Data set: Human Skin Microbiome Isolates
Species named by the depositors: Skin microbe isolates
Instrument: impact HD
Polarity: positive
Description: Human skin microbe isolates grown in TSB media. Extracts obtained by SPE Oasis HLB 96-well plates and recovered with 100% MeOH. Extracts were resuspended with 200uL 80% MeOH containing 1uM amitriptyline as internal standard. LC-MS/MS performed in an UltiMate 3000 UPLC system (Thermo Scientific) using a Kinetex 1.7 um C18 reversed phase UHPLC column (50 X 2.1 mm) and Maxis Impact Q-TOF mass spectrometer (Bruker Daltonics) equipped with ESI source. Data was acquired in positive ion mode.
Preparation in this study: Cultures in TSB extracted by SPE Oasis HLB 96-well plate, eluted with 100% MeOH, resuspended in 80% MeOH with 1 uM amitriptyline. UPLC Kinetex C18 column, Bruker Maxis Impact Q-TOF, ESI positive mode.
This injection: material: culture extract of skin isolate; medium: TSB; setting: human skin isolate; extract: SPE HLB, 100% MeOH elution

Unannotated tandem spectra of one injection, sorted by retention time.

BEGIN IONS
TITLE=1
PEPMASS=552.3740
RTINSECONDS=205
70.0304 12
86.0645 7
183.1290 42
184.1323 5
211.1263 52
212.1296 7
229.1384 100
230.1414 16
306.2068 4
324.2178 10
342.2289 5
439.2870 3
552.3736 9
END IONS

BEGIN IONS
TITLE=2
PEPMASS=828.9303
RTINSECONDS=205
115.0585 4
198.1052 3
209.0740 4
226.1019 16
244.1139 23
245.1152 4
323.1611 6
341.1727 100
342.1753 19
395.2225 6
406.2019 7
434.1983 19
435.2013 5
436.2504 7
488.2470 6
526.2673 11
527.2709 3
531.2546 8
616.3447 6
644.3411 11
645.3440 11
646.3456 3
673.3392 23
674.3425 10
675.3429 3
END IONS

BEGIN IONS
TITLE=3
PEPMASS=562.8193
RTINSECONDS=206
70.0303 12
86.0645 7
120.0534 16
136.0513 4
148.0359 5
169.1119 4
171.1276 30
172.1302 4
183.1284 7
195.0929 6
197.1094 5
199.0882 5
199.1250 40
200.1279 4
209.0738 7
217.1172 7
227.0859 9
229.1400 8
245.0988 100
246.1017 12
263.1255 8
266.1000 4
298.2011 4
342.1720 23
343.1767 6
344.1731 6
351.1937 6
358.2062 6
427.2654 10
455.2600 21
456.2622 6
472.2885 8
486.2686 5
554.3291 4
555.3287 5
556.3314 4
END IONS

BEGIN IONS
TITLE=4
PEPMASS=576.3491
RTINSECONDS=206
70.0305 31
86.0645 65
120.0532 25
129.0766 16
147.0524 13
155.0582 22
169.1117 12
171.1273 17
183.1288 46
189.0667 11
197.1096 13
199.1264 13
211.1260 35
217.1153 19
229.1383 75
231.1539 63
245.1106 17
253.1151 13
263.1257 52
331.1844 15
342.1924 18
356.1926 13
360.1825 45
361.1851 13
390.7236 52
391.2235 23
404.7191 100
405.2220 61
405.7248 15
410.2433 16
447.2675 25
447.7674 19
461.2663 48
461.7642 23
462.2671 11
574.3543 66
END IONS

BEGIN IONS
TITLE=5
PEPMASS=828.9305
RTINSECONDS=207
115.0585 5
147.0525 3
198.1044 3
209.0741 4
226.1018 17
244.1141 25
245.1148 5
323.1606 7
341.1726 100
342.1754 20
395.2222 7
406.2024 7
408.2542 3
434.1982 21
435.2014 5
436.2500 7
488.2466 6
526.2676 12
527.2698 4
531.2546 8
616.3456 6
644.3406 11
645.3439 9
646.3473 4
673.3394 23
674.3428 10
675.3423 3
END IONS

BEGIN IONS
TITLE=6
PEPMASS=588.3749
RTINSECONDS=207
70.0303 16
86.0642 23
120.0534 26
126.0278 3
183.1289 74
184.1321 9
199.1615 13
211.1264 77
212.1290 11
217.1162 70
218.1193 12
227.1586 10
229.1389 3
231.1538 18
232.1573 3
245.1131 100
246.1164 18
263.1249 36
264.1282 6
324.2183 25
325.2210 4
340.1929 4
358.2036 54
359.2072 14
376.2164 7
441.3029 15
442.3048 4
443.2977 14
444.2993 5
471.2924 21
472.2948 7
473.2747 4
586.3589 4
588.3740 23
END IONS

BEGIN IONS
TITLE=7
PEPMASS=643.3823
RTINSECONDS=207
70.0303 23
120.0536 19
127.0602 34
155.0583 86
169.1119 18
183.1289 100
184.1324 11
195.0939 9
197.1093 13
211.1261 76
212.1296 10
217.1161 18
226.1380 14
245.0993 71
245.1709 14
246.1024 12
254.1353 31
263.1247 59
284.1271 21
302.1384 13
325.2132 19
342.1722 17
342.2292 83
343.2323 19
353.2087 16
360.1833 64
361.1860 9
371.2012 9
399.1963 14
455.2611 14
484.2881 9
512.2843 8
541.2960 10
583.3218 16
584.3245 10
643.3809 10
END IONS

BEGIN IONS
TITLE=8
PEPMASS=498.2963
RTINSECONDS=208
70.0304 12
72.0466 9
84.0117 14
86.0643 17
101.0409 13
116.0427 79
120.0534 46
126.0287 12
167.0959 10
169.1114 13
171.1277 100
172.1306 11
195.0935 21
197.1094 17
199.1251 91
200.1280 12
212.1215 9
217.1166 27
226.1020 27
227.0867 37
242.1345 12
245.1131 37
298.2009 12
314.1752 14
342.1718 86
343.1746 23
358.2043 18
359.2024 12
395.2570 9
427.2647 31
428.2678 10
441.2438 12
455.2604 58
456.2638 20
472.2880 18
486.2674 15
END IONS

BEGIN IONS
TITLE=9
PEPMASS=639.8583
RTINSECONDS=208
70.0305 9
120.0532 7
127.0605 10
155.0584 29
169.1122 11
183.1290 25
197.1095 8
211.1262 27
217.1156 6
226.1374 11
229.1378 6
245.0982 100
246.1023 12
254.1353 24
284.1271 5
302.1386 6
308.1858 6
325.2134 20
326.2158 5
342.1719 12
342.2295 44
343.2325 6
353.2099 27
354.2113 6
399.1953 7
424.2851 13
427.2658 4
452.2820 15
453.2841 5
455.2608 12
472.2870 6
484.2888 5
512.2824 6
555.3271 5
583.3217 26
584.3260 9
END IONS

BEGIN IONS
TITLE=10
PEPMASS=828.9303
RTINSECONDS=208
115.0587 5
198.1051 3
209.0744 4
226.1021 16
244.1140 24
245.1148 5
323.1608 6
341.1726 100
342.1754 20
395.2226 7
406.2022 7
434.1984 21
435.2016 6
436.2503 7
488.2469 6
526.2682 11
527.2693 3
531.2543 8
616.3454 7
644.3412 10
645.3435 10
646.3470 3
673.3390 24
674.3422 10
675.3414 3
END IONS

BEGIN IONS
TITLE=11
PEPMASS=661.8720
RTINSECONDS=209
70.0305 6
86.0640 5
101.0409 4
148.0361 4
183.1290 4
197.1099 4
199.0893 3
229.1383 5
245.0979 100
246.1017 13
263.1251 5
296.1851 4
297.1762 4
298.1654 9
342.1712 8
345.7042 4
355.1518 4
360.1829 8
369.2424 4
397.2377 15
398.2393 4
427.2647 3
455.2614 9
456.2638 3
472.2876 3
496.3099 19
497.3123 6
555.3289 3
583.3231 19
584.3241 8
593.3642 4
END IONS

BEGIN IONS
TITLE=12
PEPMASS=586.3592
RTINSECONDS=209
70.0303 10
86.0642 6
183.1290 35
184.1321 4
211.1263 49
212.1295 7
217.1164 4
245.1133 4
263.1251 100
264.1283 19
306.2065 4
324.2179 11
376.2151 5
473.2712 3
586.3586 12
END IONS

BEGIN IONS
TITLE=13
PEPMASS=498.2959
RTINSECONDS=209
70.0303 15
72.0462 18
84.0123 18
86.0642 26
101.0401 15
116.0428 88
120.0534 54
126.0282 10
167.0950 15
169.1130 18
171.1277 100
172.1309 11
195.0931 19
197.1087 24
199.1249 97
200.1284 15
212.1200 10
217.1155 30
226.1022 24
227.0867 37
229.1379 16
242.1351 11
245.1136 42
296.1853 11
314.1768 14
342.1719 85
343.1762 18
358.2059 15
359.2030 17
395.2557 16
427.2647 29
441.2465 16
455.2606 60
456.2636 17
472.2882 16
486.2669 10
END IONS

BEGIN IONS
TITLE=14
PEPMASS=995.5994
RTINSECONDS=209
120.0536 5
189.0670 6
197.1096 6
199.1244 7
211.1264 6
226.1025 8
227.0875 5
229.1377 8
244.1148 8
245.1038 5
263.1250 12
296.1852 6
341.1719 10
342.1718 15
360.1829 15
361.1886 5
395.2592 6
427.2635 5
455.2596 18
456.2641 5
554.3317 5
555.3291 5
583.3227 28
584.3196 11
601.3343 13
602.3266 7
682.3932 7
698.3893 100
699.3901 47
700.3884 14
752.4731 17
753.4752 9
797.4568 8
880.5359 23
881.5365 16
995.5995 33
END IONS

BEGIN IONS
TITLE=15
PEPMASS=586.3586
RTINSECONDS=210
70.0303 11
86.0643 7
183.1288 35
184.1323 4
211.1262 48
212.1294 7
263.1250 100
264.1281 18
306.2057 4
324.2178 9
376.2148 6
473.2711 3
586.3596 10
END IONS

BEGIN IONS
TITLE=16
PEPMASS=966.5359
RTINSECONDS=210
263.1251 12
360.1833 100
361.1864 23
381.2063 4
409.2020 13
459.2560 4
480.2781 5
508.2740 20
509.2770 6
607.3448 10
608.3474 4
END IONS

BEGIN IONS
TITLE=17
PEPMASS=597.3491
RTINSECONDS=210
70.0304 15
84.0121 11
86.0642 32
101.0410 21
116.0428 69
120.0537 16
169.1118 11
197.1092 21
199.0882 13
226.1019 44
227.0859 51
242.1348 26
244.1136 11
245.1101 12
296.1847 21
297.1757 28
297.6759 12
298.1644 49
342.1719 56
343.1756 12
345.7039 20
369.2418 13
395.2589 12
397.2381 78
398.2407 18
427.2642 16
455.2611 44
456.2649 14
468.3135 15
478.2976 12
496.3097 100
497.3131 29
583.3227 40
584.3246 14
593.3647 28
594.3680 12
END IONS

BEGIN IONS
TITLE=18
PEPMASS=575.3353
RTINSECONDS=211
70.0305 25
86.0638 21
101.0407 16
116.0431 77
120.0538 27
127.0598 26
155.0582 74
169.1117 33
195.0934 13
197.1088 21
217.1172 14
226.1024 34
226.1381 33
227.0858 42
229.1378 100
230.1412 15
242.1349 13
245.1123 25
254.1353 84
255.1386 12
308.1862 18
325.2134 56
326.2153 13
342.1715 49
353.2091 65
354.2115 15
407.2600 12
424.2857 35
427.2645 21
452.2816 59
453.2846 14
455.2607 41
456.2632 17
472.2887 19
549.3367 13
555.3296 16
END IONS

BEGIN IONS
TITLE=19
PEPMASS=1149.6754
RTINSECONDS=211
254.1357 6
263.1245 6
325.2131 8
342.1721 5
353.2098 13
360.1828 46
361.1863 11
424.2869 8
441.3029 3
450.2654 3
452.2811 13
455.2610 7
508.2744 6
549.3406 5
583.3246 13
584.3273 5
607.3433 4
698.3887 100
699.3933 36
700.3955 9
742.4517 5
797.4604 5
798.4620 3
906.5484 7
907.5536 4
1034.6104 11
1035.6084 6
1149.6735 46
END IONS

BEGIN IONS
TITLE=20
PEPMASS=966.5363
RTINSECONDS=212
263.1255 14
360.1835 100
361.1865 23
381.2064 5
409.2023 16
410.2055 4
459.2560 4
480.2781 5
508.2740 22
509.2769 6
607.3448 10
608.3480 3
END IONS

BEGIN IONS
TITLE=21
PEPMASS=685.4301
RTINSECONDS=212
70.0304 16
86.0645 35
169.1124 7
183.1290 85
184.1321 11
185.1446 50
211.1263 100
212.1296 14
213.1417 23
217.1162 30
229.1377 8
231.1541 64
232.1570 9
245.1132 51
246.1161 9
324.2181 41
325.2201 9
342.1724 23
404.7202 15
427.2654 7
441.3022 62
442.3057 18
448.2734 7
455.2612 22
456.2643 7
461.2641 12
461.7650 7
462.2705 10
510.7998 30
511.3016 20
511.8026 7
553.3464 7
567.3441 14
567.8458 11
568.3473 17
685.4298 27
END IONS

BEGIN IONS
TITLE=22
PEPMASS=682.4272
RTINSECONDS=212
70.0305 17
86.0643 41
183.1287 64
185.1448 69
211.1262 92
213.1418 40
217.1162 20
229.1382 35
231.1542 96
232.1571 13
245.1131 42
324.2179 53
342.1727 22
404.7202 21
405.2214 12
441.3020 100
442.3060 23
447.2669 12
455.2609 34
461.2645 28
461.7661 14
462.2709 21
496.8028 12
510.8004 64
511.3015 49
511.8031 16
517.8073 15
518.3089 11
553.3458 16
553.8483 13
567.3436 48
567.8442 35
568.3481 33
623.8871 23
624.3882 21
682.4274 16
END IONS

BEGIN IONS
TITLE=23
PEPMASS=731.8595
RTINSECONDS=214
70.0303 10
86.0644 3
166.0643 9
169.1119 30
183.1288 5
197.1095 26
209.0747 5
211.1261 6
217.1163 14
226.1385 21
231.1543 8
245.1134 4
263.1252 100
264.1288 17
310.2020 7
326.1607 5
340.1239 9
360.1826 5
367.2261 3
389.2116 4
392.1751 4
441.3028 6
459.2024 4
487.1965 4
510.8019 7
511.3017 4
559.3290 12
559.8303 7
585.3391 4
615.8724 14
616.3732 10
616.8747 3
672.4142 8
672.9164 4
714.3842 14
715.3885 6
END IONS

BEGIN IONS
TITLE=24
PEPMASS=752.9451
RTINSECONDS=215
211.1261 3
263.1251 30
264.1284 5
360.1833 100
361.1865 25
362.1896 3
459.2557 3
638.3514 4
751.4377 6
END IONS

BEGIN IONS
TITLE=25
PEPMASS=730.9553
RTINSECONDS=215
70.0306 14
86.0642 13
169.1120 100
170.1147 10
183.1290 14
197.1095 76
198.1129 10
211.1263 17
231.1534 26
245.0977 20
263.1255 16
310.1292 7
310.2010 19
324.2181 7
360.1833 9
367.2256 13
381.2055 11
409.2018 21
410.2058 7
441.3009 13
461.2633 6
508.2743 19
510.7996 19
511.3016 13
559.3281 34
559.8298 21
560.3302 9
601.8725 9
602.3743 7
615.8712 40
616.3726 32
616.8743 12
672.4141 19
672.9158 16
673.4169 8
730.9551 51
END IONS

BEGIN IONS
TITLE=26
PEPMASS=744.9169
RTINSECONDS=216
70.0304 9
86.0641 14
120.0535 8
155.0584 16
169.1116 46
183.1283 23
189.0672 100
190.0701 9
197.1099 14
211.1260 39
229.1379 74
230.1405 11
231.1528 16
245.1074 9
263.1241 9
284.1251 7
302.1395 11
324.2184 20
338.1256 27
360.1821 11
399.1980 13
409.2003 34
437.1975 39
438.2018 9
441.3018 49
442.3048 14
473.2714 13
484.2874 11
512.2831 16
550.2852 13
597.3752 8
624.8769 7
625.3726 19
626.3746 9
686.3983 9
742.4514 47
END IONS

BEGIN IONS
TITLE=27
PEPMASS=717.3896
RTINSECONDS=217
70.0304 4
120.0536 3
148.0364 3
169.1119 19
189.0671 4
197.1092 6
245.0982 100
246.1013 13
268.1886 5
292.1176 6
296.1852 6
310.1288 17
342.1719 12
355.1532 4
381.2060 27
382.2097 6
409.2021 56
410.2055 15
427.2646 5
455.2612 17
456.2644 5
472.2882 7
480.2780 14
481.2807 4
486.2665 5
508.2738 52
509.2768 16
510.2796 3
555.3289 7
583.3234 54
584.3259 22
585.3289 5
607.3445 17
608.3483 6
682.3933 8
683.3958 3
END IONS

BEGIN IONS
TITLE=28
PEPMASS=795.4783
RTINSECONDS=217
70.0306 21
72.0465 16
86.0646 40
169.1122 25
183.1287 45
189.0671 34
197.1094 21
199.0892 25
209.0745 33
211.1263 61
227.0853 29
231.1543 89
232.1570 15
263.1246 23
280.1532 63
308.1507 34
324.2179 31
326.1606 41
360.1836 28
393.2408 41
421.2397 28
439.2486 31
441.3019 51
442.3055 19
471.2774 16
478.2619 33
496.2743 25
566.3165 25
566.8191 19
614.8444 21
623.8511 17
680.3961 29
680.8964 32
736.9376 31
737.4370 23
795.4792 100
END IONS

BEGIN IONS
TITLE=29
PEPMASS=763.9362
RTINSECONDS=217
70.0306 4
86.0644 4
126.0287 4
183.1291 20
211.1262 22
212.1298 3
263.1252 26
264.1287 4
308.1856 5
360.1833 100
361.1863 24
362.1891 3
382.1665 4
443.2812 3
459.2556 3
658.8665 5
659.3666 4
707.3928 46
707.8942 40
708.3960 21
708.8983 6
763.9356 31
END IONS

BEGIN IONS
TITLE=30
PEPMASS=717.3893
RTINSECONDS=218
70.0306 5
86.0641 5
120.0535 4
169.1121 20
189.0673 20
197.1094 6
229.1383 5
245.0979 100
246.1007 14
268.1881 4
292.1171 6
296.1852 6
310.1292 17
342.1721 13
355.1522 4
381.2064 27
382.2089 7
409.2024 54
410.2059 13
427.2656 5
455.2607 17
456.2637 5
472.2873 6
480.2770 14
481.2806 4
486.2671 5
508.2735 48
509.2771 17
510.2809 4
555.3290 6
583.3231 48
584.3221 22
585.3239 5
607.3447 15
608.3467 6
682.3915 7
END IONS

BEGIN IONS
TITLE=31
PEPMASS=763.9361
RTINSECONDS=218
70.0302 5
86.0642 4
126.0286 5
183.1290 20
211.1265 20
263.1252 26
264.1287 4
308.1851 5
360.1833 100
361.1864 23
382.1663 5
658.8650 4
659.3657 3
707.3931 46
707.8945 40
708.3963 20
708.8978 6
763.9362 28
END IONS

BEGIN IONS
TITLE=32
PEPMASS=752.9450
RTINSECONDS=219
263.1255 32
264.1284 6
360.1835 100
361.1866 25
362.1895 4
459.2557 3
638.3528 4
751.4383 5
END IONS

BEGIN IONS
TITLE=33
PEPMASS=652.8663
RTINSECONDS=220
70.0306 10
86.0643 8
116.0428 38
120.0534 11
169.1122 47
197.1097 15
217.1165 8
226.1026 19
227.0862 24
242.1345 11
245.1080 16
268.1888 9
292.1174 14
296.1851 13
310.1288 36
342.1722 41
343.1755 8
358.2053 8
381.2063 53
382.2090 12
395.2584 7
409.2023 100
410.2054 24
427.2653 14
455.2615 44
456.2641 13
472.2889 13
480.2786 22
486.2677 9
508.2737 73
509.2774 23
555.3295 12
583.3236 69
584.3261 26
607.3452 22
608.3477 9
END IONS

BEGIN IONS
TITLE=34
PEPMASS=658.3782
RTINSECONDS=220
70.0304 11
86.0637 5
120.0538 9
148.0363 5
169.1119 9
183.1291 7
195.0940 6
197.1099 5
211.1262 8
217.1169 8
227.0877 4
245.0986 100
246.1016 14
296.1852 5
308.1865 6
314.1751 5
342.1721 20
343.1764 6
355.1532 4
358.2049 5
367.2075 4
409.2386 5
424.7426 4
427.2648 8
455.2611 19
456.2642 6
472.2888 10
486.2677 7
537.3015 4
555.3264 6
583.3231 39
584.3256 16
585.3262 4
620.3436 4
638.3531 7
650.3896 4
END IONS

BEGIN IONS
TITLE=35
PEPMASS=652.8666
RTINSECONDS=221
70.0305 11
86.0644 12
101.0411 8
116.0430 40
120.0539 12
169.1121 56
197.1095 17
217.1165 8
226.1022 20
227.0866 25
242.1347 11
245.1084 17
268.1883 8
292.1176 16
296.1852 14
310.1288 40
342.1725 44
343.1764 9
358.2038 9
381.2067 54
382.2096 12
395.2588 8
409.2026 100
410.2048 25
427.2657 18
455.2617 45
456.2640 12
472.2876 13
480.2787 22
486.2698 11
508.2741 67
509.2771 22
555.3293 13
583.3232 67
584.3264 25
607.3448 22
END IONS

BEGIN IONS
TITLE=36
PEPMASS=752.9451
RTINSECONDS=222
183.1285 4
189.0679 3
195.0940 3
211.1269 4
263.1253 31
264.1291 6
360.1839 100
361.1868 24
362.1885 4
459.2566 3
555.2672 4
638.3516 4
751.4389 6
END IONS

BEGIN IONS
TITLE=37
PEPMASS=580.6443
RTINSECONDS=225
70.0303 38
86.0642 78
118.0585 42
167.0613 22
169.1121 100
195.0583 28
197.1079 27
213.0686 32
229.1367 20
231.1539 63
241.0662 26
338.1235 18
424.2066 39
500.2831 34
500.9510 20
END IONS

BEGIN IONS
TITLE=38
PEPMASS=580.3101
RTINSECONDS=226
70.0304 39
86.0644 77
118.0582 42
167.0587 20
169.1121 100
183.1279 15
195.0572 24
197.1096 27
213.0682 23
231.1536 59
241.0669 21
338.1242 21
424.2071 45
437.1961 14
478.2291 16
500.2837 38
END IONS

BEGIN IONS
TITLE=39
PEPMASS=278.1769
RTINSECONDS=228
84.0483 6
91.0229 42
103.0245 5
105.0407 55
106.0440 4
115.0263 13
117.0423 68
118.0460 6
129.0436 24
141.0458 10
153.0465 4
155.0624 43
156.0662 4
178.0568 31
179.0644 36
180.0677 5
190.0574 6
191.0660 100
192.0713 26
193.0806 16
203.0672 29
204.0745 31
205.0825 58
206.0857 7
207.0974 5
217.0842 12
218.0918 69
219.0941 11
231.1001 6
233.1160 76
234.1205 11
251.0668 6
278.1772 37
END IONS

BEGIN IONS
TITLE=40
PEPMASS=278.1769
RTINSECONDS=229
84.0484 6
91.0229 47
92.0266 4
103.0244 5
105.0406 55
106.0436 4
115.0260 13
117.0422 64
118.0458 6
128.0350 3
129.0434 25
141.0449 8
153.0461 4
155.0624 39
156.0660 4
178.0569 32
179.0642 37
180.0682 6
190.0585 5
191.0657 100
192.0717 28
193.0808 14
203.0670 29
204.0741 33
205.0823 58
206.0855 8
207.0972 6
217.0834 10
218.0915 65
219.0946 12
231.1001 5
233.1161 75
234.1192 13
251.0671 10
278.1774 38
END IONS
